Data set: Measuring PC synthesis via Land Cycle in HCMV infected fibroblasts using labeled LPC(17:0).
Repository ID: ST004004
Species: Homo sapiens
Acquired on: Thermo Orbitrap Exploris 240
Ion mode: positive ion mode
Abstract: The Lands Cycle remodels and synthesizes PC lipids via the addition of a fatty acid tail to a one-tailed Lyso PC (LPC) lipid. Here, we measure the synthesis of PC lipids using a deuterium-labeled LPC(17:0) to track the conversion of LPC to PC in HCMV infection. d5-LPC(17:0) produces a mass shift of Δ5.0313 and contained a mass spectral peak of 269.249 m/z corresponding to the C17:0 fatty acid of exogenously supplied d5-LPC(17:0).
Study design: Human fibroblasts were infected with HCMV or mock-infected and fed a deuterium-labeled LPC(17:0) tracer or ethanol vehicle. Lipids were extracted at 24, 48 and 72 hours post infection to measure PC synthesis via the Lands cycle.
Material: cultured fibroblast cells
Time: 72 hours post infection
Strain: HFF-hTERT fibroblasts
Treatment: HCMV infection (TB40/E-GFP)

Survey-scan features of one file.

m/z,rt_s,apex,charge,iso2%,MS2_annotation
210.110,97,2.1e6,-,-,
245.051,105,1.2e6,-,-,
231.035,106,2.8e6,1,9,
217.019,106,1.6e6,-,-,
327.141,112,6.6e6,1,2,
309.131,113,2.2e6,1,-,
249.182,131,6.5e6,1,-,
209.190,132,7.5e6,1,1,C14H25O+
361.222,192,3.1e6,1,-,
383.204,192,2.7e6,-,-,
280.263,239,1.3e6,1,-,C18H34NO+
329.159,240,3.3e6,1,-,
504.353,240,2.8e6,-,-,
403.233,240,1.0e7,-,-,
361.222,240,1.4e6,-,-,
425.215,245,7.7e6,1,-,
404.236,246,2.3e6,-,-,
502.293,255,1.7e6,1,-,
508.340,262,1.4e6,1,-,
555.280,266,1.7e6,1,7,
646.380,267,5.0e6,1,9,
228.232,267,2.5e6,1,-,
315.174,267,1.8e6,1,4,
651.335,267,2.3e6,1,8,
346.332,269,2.0e6,-,-,
496.340,273,1.5e6,1,-,LPC 16:0; C24H50NO7P [M+H]+
358.368,276,7.0e6,-,-,
365.193,276,3.1e6,1,3,
343.212,277,5.6e6,-,-,
444.332,277,3.4e6,1,3,
269.138,277,2.8e6,-,-,
504.309,277,1.2e6,-,-,
522.355,279,2.7e6,1,-,LPC 18:1; C26H52NO7P [M+H]+
359.371,279,1.7e6,1,-,
269.099,279,3.2e6,1,5,
480.308,279,1.5e6,-,-,LPE 18:1; C23H46NO7P [M+H]+
242.248,283,2.3e6,1,-,
651.335,288,2.5e6,1,9,
555.280,288,2.0e6,1,8,C28H43O11+
629.353,289,9.3e6,1,9,
730.474,289,2.8e6,1,11,
514.380,292,2.1e6,-,-,
515.386,293,5.5e7,1,5,
537.369,293,3.1e6,1,6,
510.355,293,2.4e6,1,7,
259.242,300,1.8e6,1,-,C19H31+
305.247,302,3.4e6,1,3,
256.263,305,6.3e7,1,1,
374.363,305,4.7e6,1,3,
278.245,305,1.9e6,1,-,
511.520,305,1.6e6,1,7,
374.307,310,1.4e6,1,-,
524.371,310,1.3e6,1,6,LPC 18:0; C26H54NO7P [M+H]+
332.288,310,1.3e6,1,-,
313.274,311,1.2e7,1,2,
530.441,311,1.9e6,1,7,
683.543,311,1.6e6,1,12,
353.266,312,1.1e7,1,3,
331.284,312,6.1e6,-,-,
282.279,312,5.5e6,1,-,
271.282,314,1.7e6,1,-,
270.279,316,8.9e6,-,-,
467.352,326,2.1e6,1,5,
495.383,327,1.7e6,1,8,C33H51O3+
339.287,332,2.5e6,1,-,
626.353,332,2.1e6,1,6,
710.447,332,1.7e6,1,10,
284.295,335,7.9e7,1,2,
567.582,335,2.3e6,1,8,
306.277,335,2.2e6,1,-,
365.303,339,1.4e6,1,-,
341.305,339,6.0e7,1,2,
359.316,339,5.0e7,1,3,
381.298,339,3.9e7,1,3,
742.636,339,1.4e7,1,10,
376.342,339,7.4e6,1,4,
402.338,339,5.6e6,1,4,
285.279,339,3.5e6,1,-,
741.640,339,3.2e6,-,-,
368.425,339,3.2e6,1,5,
267.268,339,2.6e6,1,-,C18H35O+
988.583,339,2.2e6,1,21,
401.342,339,1.7e6,-,-,
746.595,339,1.5e6,-,-,
385.312,339,1.3e6,1,-,
739.606,340,1.5e7,1,12,
747.592,340,6.4e6,1,12,
826.730,340,4.8e6,1,20,
702.442,340,3.6e6,1,9,
460.436,340,2.3e6,1,-,
407.294,340,2.2e6,1,-,
765.602,340,2.1e6,1,11,
825.734,340,1.4e6,-,-,
416.354,340,1.4e6,1,-,
425.304,340,1.3e6,1,-,
444.385,340,1.2e6,1,-,
685.416,340,3.2e7,1,10,
611.342,340,8.0e6,1,8,C32H51O11+
786.536,340,5.4e6,1,12,
772.520,340,2.6e6,1,16,
555.280,340,2.1e6,1,-,C28H43O11+
312.326,341,1.2e6,1,-,
402.321,345,1.3e6,1,-,
353.303,346,1.1e7,1,2,
331.321,346,5.1e6,1,2,
401.341,347,3.2e6,1,5,
413.266,355,6.8e6,1,4,
391.284,356,2.6e7,1,3,
492.405,356,1.1e7,1,5,
478.389,356,2.1e6,1,8,
279.159,356,1.6e6,1,-,
367.318,358,1.6e6,1,-,
1153.720,360,2.6e6,1,26,
1175.702,360,1.5e6,1,25,
312.326,361,2.1e6,1,2,
338.342,364,5.4e7,1,3,C22H44NO+
675.676,364,4.2e6,1,13,C44H87N2O2+
360.324,364,3.9e6,1,3,
439.462,364,2.5e6,1,-,
321.315,364,1.7e6,1,4,C22H41O+
558.473,367,7.0e6,1,7,
642.567,367,4.4e6,1,11,
397.331,368,3.8e6,1,4,C24H45O4+
563.428,368,2.5e6,1,7,
369.300,368,1.7e6,1,3,C22H41O4+
562.567,370,1.3e6,1,10,
852.560,380,1.6e6,1,20,C43H83NO13P+
857.515,380,1.2e6,1,22,C43H79O13P [M+Na]+
762.624,381,1.6e6,1,15,
1024.678,383,3.3e6,1,21,
675.544,383,2.8e6,1,-,
1046.660,383,2.2e6,1,21,
340.357,387,2.1e6,1,3,
678.507,389,1.8e6,1,11,
792.575,389,1.5e6,1,14,
797.531,390,1.3e6,1,17,C42H79NaO10P+
701.559,391,3.5e6,1,-,C39H78N2O6P+
866.575,391,2.4e6,1,22,
871.531,391,1.7e6,1,-,C44H81O13P [M+Na]+
589.519,391,1.4e6,1,12,
366.373,391,1.4e6,1,-,C24H48NO+
801.553,392,1.6e6,1,18,
590.598,392,1.4e6,1,8,
862.625,393,1.7e6,1,17,Hex2Cer 34:1;O2; C46H87NO13 [M+H]+
240.269,393,1.4e6,1,-,
890.575,393,6.1e6,1,-,
895.531,393,2.7e6,1,21,C46H81O13P [M+Na]+
613.519,393,2.1e6,1,7,C40H69O4+
873.548,393,1.8e6,1,-,
677.559,393,1.3e6,1,-,
1038.693,395,1.6e6,1,25,
689.559,396,6.1e6,1,11,
719.570,396,1.6e6,1,-,C39H80N2O7P+
704.522,396,9.5e6,1,11,
878.575,396,6.1e6,1,-,
854.575,396,4.5e6,1,18,
577.519,396,3.5e6,1,11,C37H69O4+
601.519,396,2.7e6,1,13,
883.531,396,2.7e6,1,-,C45H81O13P [M+Na]+
709.554,396,2.5e6,1,-,
716.523,396,2.4e6,1,-,C39H74NO8P [M+H]+
861.548,396,2.3e6,1,-,
837.549,396,2.1e6,1,20,C43H81O13P [M+H]+
721.554,396,1.3e6,-,-,
859.531,397,2.5e6,1,-,C43H81O13P [M+Na]+
429.373,397,2.0e6,1,6,C29H49O2+
512.504,400,1.4e6,-,-,C32H66NO3+
341.018,402,3.4e6,-,-,
462.146,403,3.8e7,1,23,
429.089,403,2.8e7,1,21,
445.120,403,1.6e7,1,20,
359.029,403,1.1e7,1,17,
715.575,403,7.2e6,1,-,
880.591,403,4.2e6,1,18,
692.523,403,4.0e6,1,9,
885.546,403,2.0e6,1,-,C45H83O13P [M+Na]+
603.535,403,1.9e6,1,14,
697.554,403,1.7e6,1,-,
373.044,403,1.6e6,1,20,
863.564,403,1.3e6,1,23,C45H83O13P [M+H]+
537.535,403,1.3e6,1,-,C34H69N2O2+
1040.709,403,1.7e6,1,22,
531.408,405,2.3e6,1,-,
904.591,406,6.2e6,1,-,
909.546,406,2.7e6,1,-,
764.640,406,2.7e6,1,15,
887.564,406,1.9e6,1,-,
627.534,406,1.8e6,1,-,
743.542,406,1.5e6,-,-,
725.555,407,5.4e6,1,-,
742.538,408,3.2e6,-,-,C41H76NO8P [M+H]+
530.441,408,8.3e6,1,6,
614.535,408,4.0e6,-,-,
703.575,409,1.6e8,1,11,
730.538,409,1.7e7,1,-,
615.536,409,4.4e6,1,-,
700.572,409,3.8e6,1,14,
851.564,409,2.5e6,1,23,C44H83O13P [M+H]+
722.553,409,1.9e6,-,-,
682.561,409,1.5e6,1,-,C40H76NO7+
897.622,409,1.3e6,1,-,
718.538,410,3.3e7,1,12,
892.591,410,8.0e6,1,-,
735.569,410,6.6e6,1,-,
868.591,410,5.5e6,1,18,C44H87NO13P+
369.300,410,4.5e6,1,4,C22H41O4+
762.528,410,4.3e6,1,-,PS 34:1; C40H76NO10P [M+H]+
591.534,410,4.1e6,1,12,C38H71O4+
875.564,410,3.0e6,1,17,
873.546,410,2.5e6,1,-,
897.546,410,2.5e6,1,-,
723.569,410,1.4e7,1,-,
767.560,410,4.2e6,-,-,
254.284,412,1.6e6,1,-,
768.559,414,2.5e6,-,-,
702.507,414,2.4e6,1,-,C38H73NO8P+
780.553,414,2.3e6,1,14,
492.477,416,1.5e6,1,-,Cer 32:1;O2; C32H63NO3 [M+H-H2O]+
706.538,417,2.8e7,1,13,
711.570,417,3.4e6,1,12,
729.591,417,3.1e6,1,12,C41H82N2O6P+
789.544,417,1.4e6,-,-,
769.560,417,1.3e6,-,-,
744.554,418,7.4e7,1,-,
749.585,418,3.4e7,1,-,
756.554,418,1.1e7,1,-,
894.606,418,2.9e6,1,24,
766.535,418,2.6e6,1,-,C41H78NNaO8P+
899.562,418,1.4e6,1,21,
617.550,418,1.2e6,1,13,
397.331,418,3.6e6,1,-,C24H45O4+
425.363,418,3.0e6,1,7,
591.459,418,1.9e6,1,10,
586.504,419,1.2e7,1,8,
670.598,419,9.1e6,1,12,
690.507,419,2.4e6,1,-,
727.572,419,2.3e6,1,-,
656.583,419,1.5e6,1,-,
705.591,420,3.3e7,1,12,C39H82N2O6P+
739.571,422,2.8e6,1,12,
240.269,423,1.7e7,1,-,
911.562,423,2.6e6,1,19,
717.590,423,1.2e8,1,11,C40H81N2O6P [M+H]+
736.571,423,3.9e6,-,-,
906.606,424,1.4e7,1,18,C47H89NO13P+
714.588,424,1.2e7,1,10,HexCer 35:1;O2; C41H79NO8 [M+H]+
882.606,424,5.6e6,1,17,
629.550,424,4.8e6,1,10,
889.580,424,3.8e6,1,18,
605.550,424,3.4e6,1,-,C39H73O4+
696.577,424,2.9e6,1,12,C41H78NO7+
865.579,424,2.2e6,1,-,C45H85O13P [M+H]+
1466.909,424,2.1e6,1,37,
776.544,425,9.1e6,1,13,PS 35:1; C41H78NO10P [M+H]+
781.577,425,5.2e6,-,-,
754.535,425,4.0e6,1,-,
518.493,425,2.4e6,1,-,C34H64NO2+
788.544,425,1.9e6,-,-,PS 36:2; C42H78NO10P [M+H]+
1483.936,425,1.2e6,1,55,
1237.814,426,2.1e6,1,45,
732.554,426,2.0e8,1,13,
737.585,426,4.8e7,1,-,
716.522,426,3.4e7,1,-,C39H75NO8P+
770.569,426,2.0e7,1,-,
764.523,426,3.9e6,1,-,C43H75NO8P+
728.522,426,2.2e6,1,-,
369.352,426,1.4e6,1,-,
806.569,427,6.0e6,1,-,
794.569,427,5.8e6,1,-,
752.522,427,4.7e6,1,-,
764.604,428,4.9e7,1,-,
435.326,428,3.8e7,1,5,
720.554,428,2.2e7,1,19,C39H79NO8P+
725.585,428,1.7e7,1,11,
761.580,428,7.7e6,-,-,
787.601,428,6.2e6,1,-,
799.600,429,1.1e7,1,-,
1263.830,429,1.0e7,1,30,
740.522,429,4.6e6,1,-,C41H75NO8P+
722.513,429,3.3e6,1,10,C41H73NO7P+
536.504,429,2.1e6,1,-,Cer 34:2;O2; C34H65NO3 [M+H]+
738.505,429,2.0e6,1,-,
1285.811,429,1.7e6,1,31,
782.570,430,1.6e7,1,-,
266.284,430,7.3e6,1,-,C18H36N+
920.622,431,2.2e6,1,23,PI 39:3; C48H87O13P [M+NH4]+
506.493,431,1.7e6,1,-,C33H65NO3 [M+H-H2O]+
909.626,431,1.2e6,-,-,
758.569,432,2.5e8,1,15,PC 34:2; C42H80NO8P [M+H]+
763.600,432,1.1e8,-,-,
780.551,432,6.9e6,1,-,C42H80NO8P [M+Na]+
762.595,432,4.8e6,-,-,
743.607,432,1.2e6,-,-,
766.609,433,2.8e6,1,-,
790.538,434,1.4e6,1,-,
719.606,434,5.9e7,1,10,
704.522,434,1.6e7,1,-,
775.599,434,1.1e7,-,-,
709.554,434,4.5e6,1,16,
741.588,434,3.4e6,1,-,C40H83N2O6P [M+Na]+
832.585,434,3.1e6,1,-,C48H82NO8P [M+H]+
716.603,434,2.4e6,-,-,
726.504,434,2.0e6,1,-,
814.559,434,1.4e6,-,-,
766.538,435,6.2e6,-,-,
690.543,435,1.3e6,1,-,
540.535,436,1.7e6,1,-,
536.165,436,4.6e7,1,26,
519.139,436,4.4e6,1,22,
504.108,436,3.8e6,-,-,
505.104,436,1.9e6,1,-,
299.062,436,1.9e6,-,-,
768.551,437,9.0e6,1,-,C41H80NNaO8P+
503.107,437,6.4e6,-,-,
692.559,437,3.0e6,1,-,
767.538,437,2.7e6,-,-,
746.569,437,3.4e8,1,13,
808.585,437,1.4e7,1,-,
1497.163,437,3.3e6,1,45,
1492.130,437,1.9e6,1,-,
1509.161,437,1.8e6,-,-,
1505.134,437,1.7e6,-,-,
674.512,437,1.3e6,-,-,
731.606,438,2.2e7,1,13,
813.616,438,2.5e6,1,-,
751.600,439,2.7e8,1,12,
790.559,439,6.6e6,-,-,
728.603,439,1.7e6,1,-,
812.542,439,1.4e6,-,-,
1251.831,439,1.4e6,1,36,
784.585,441,3.2e7,1,-,
730.538,441,3.0e7,1,-,C40H77NO8P+
778.538,441,7.9e6,1,-,C44H77NO8P+
369.300,441,4.1e6,-,-,C22H41O4+
752.523,441,3.4e6,1,-,
791.563,441,3.1e6,-,-,
563.428,441,1.7e6,-,-,
558.473,442,2.1e7,1,6,
825.616,442,1.8e7,1,-,
397.331,442,9.7e6,1,-,C24H45O4+
642.567,442,8.9e6,1,11,
716.559,442,3.5e6,1,-,C40H78NO7P [M+H]+
1518.144,442,1.8e6,-,-,
628.551,442,1.7e6,1,-,
1503.120,442,1.3e6,1,-,
254.284,442,2.2e7,1,-,
754.538,443,1.6e7,1,27,
794.567,443,7.6e6,1,-,
748.530,443,7.5e6,1,-,
820.585,443,3.2e6,1,-,
794.626,443,2.4e6,1,-,
741.608,443,2.4e6,1,-,
736.530,444,3.4e6,1,-,
776.518,445,1.6e6,-,-,
772.585,445,2.8e8,1,15,
777.616,445,1.7e8,1,13,
734.569,445,8.4e7,1,12,
801.616,445,7.2e7,1,-,
520.509,445,2.8e7,1,6,C34H66NO2+
739.601,445,2.2e7,1,-,
796.585,445,2.0e7,1,-,
718.574,445,1.6e7,1,10,
776.607,445,7.2e6,-,-,
560.501,445,3.0e6,1,-,
834.600,445,2.8e6,-,-,
639.640,445,2.2e6,1,-,
824.606,445,1.4e6,-,-,
724.528,446,1.4e7,1,11,C41H75NO7P+
538.519,446,1.0e7,1,7,Cer 34:1;O2; C34H67NO3 [M+H]+
721.646,446,1.7e6,1,-,
502.498,446,1.3e6,-,-,
1542.225,448,3.0e6,1,33,
1495.147,448,2.9e6,1,30,
740.522,448,2.6e6,-,-,
1532.160,448,2.4e6,1,72,
1511.178,448,2.2e6,1,-,
763.629,448,1.9e6,-,-,
1519.149,448,1.9e6,-,-,
1468.925,448,1.6e6,-,-,
1132.772,448,1.3e6,-,-,
704.558,448,1.3e6,-,-,
765.616,448,1.0e9,1,12,
760.585,448,7.0e8,1,15,C42H82NO8P [M+H]+
718.538,448,7.0e7,1,12,
789.616,448,6.8e7,1,-,
764.610,448,4.5e7,-,-,
723.570,448,3.1e7,1,10,
1525.194,448,2.1e7,-,-,
733.622,448,1.3e7,1,13,C41H85N2O6P [M+H]+
1483.146,448,7.7e6,1,51,
1520.161,448,7.5e6,1,-,
742.538,448,6.5e6,1,-,C41H77NO8P+
1537.194,448,6.0e6,1,44,
783.571,448,5.5e6,-,-,
1528.205,448,4.9e6,1,-,
780.553,448,4.1e6,1,-,C42H80NNaO8P+
745.594,448,4.0e6,-,-,
577.519,448,3.9e6,1,-,C37H69O4+
774.546,448,3.5e6,1,-,C45H77NO7P+
1488.177,448,3.2e6,1,-,
